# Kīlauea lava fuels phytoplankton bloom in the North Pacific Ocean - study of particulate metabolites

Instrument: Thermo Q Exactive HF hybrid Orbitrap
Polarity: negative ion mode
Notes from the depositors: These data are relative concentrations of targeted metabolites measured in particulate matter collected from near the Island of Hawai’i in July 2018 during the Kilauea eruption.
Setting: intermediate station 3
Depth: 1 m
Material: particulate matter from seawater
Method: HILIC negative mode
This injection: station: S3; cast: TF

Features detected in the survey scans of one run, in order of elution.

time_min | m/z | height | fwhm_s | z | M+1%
12.65 | 60.974 | 1.4e5 | 29 | - | -
12.65 | 205.954 | 1.2e5 | 7 | - | -
12.65 | 429.126 | 9.5e4 | 8 | - | -
12.65 | 227.980 | 5.0e4 | 7 | - | -
12.66 | 187.987 | 2.2e5 | 8 | - | -
12.66 | 88.039 | 1.6e5 | 7 | - | -
12.66 | 114.901 | 6.6e4 | 18 | - | -
12.68 | 87.044 | 1.8e5 | 89 | - | -
12.68 | 172.010 | 1.1e5 | 7 | - | -
12.68 | 154.011 | 7.1e4 | 6 | - | -
12.68 | 169.123 | 4.9e4 | 5 | - | -
12.69 | 228.070 | 7.4e4 | 16 | - | -
12.69 | 245.979 | 7.1e4 | 8 | - | -
12.71 | 161.045 | 1.3e5 | 12 | - | -
12.71 | 415.146 | 1.1e5 | 8 | - | -
12.73 | 131.034 | 1.8e5 | 14 | - | -
12.73 | 237.062 | 1.2e5 | 8 | - | -
12.73 | 227.789 | 1.0e5 | 13 | - | -
12.73 | 94.963 | 6.1e4 | 10 | - | -
12.74 | 129.091 | 1.3e5 | 69 | - | -
12.76 | 126.903 | 9.3e4 | 8 | - | -
12.76 | 138.874 | 6.0e4 | 20 | - | -
12.78 | 61.027 | 1.7e5 | 22 | - | -
12.78 | 170.833 | 9.4e4 | 27 | - | -
12.78 | 239.140 | 7.6e4 | 14 | - | -
12.78 | 61.017 | 7.6e4 | 7 | - | -
12.79 | 115.039 | 1.5e5 | 51 | - | -
12.79 | 213.784 | 9.0e4 | 40 | - | -
12.79 | 133.984 | 6.3e4 | 9 | - | -
12.81 | 107.035 | 2.8e5 | 6 | - | -
12.81 | 83.024 | 2.0e5 | 4 | - | -
12.81 | 132.056 | 1.4e5 | 8 | - | -
12.81 | 212.872 | 5.9e4 | 16 | - | -
12.82 | 109.040 | 2.1e5 | 6 | - | -
12.86 | 558.065 | 5.8e4 | 6 | - | -
12.87 | 150.959 | 5.7e4 | 27 | - | -
12.89 | 114.935 | 2.9e5 | 12 | - | -
12.89 | 60.947 | 1.9e5 | 47 | - | -
12.89 | 61.037 | 6.9e4 | 5 | - | -
12.89 | 184.902 | 4.2e4 | 9 | - | -
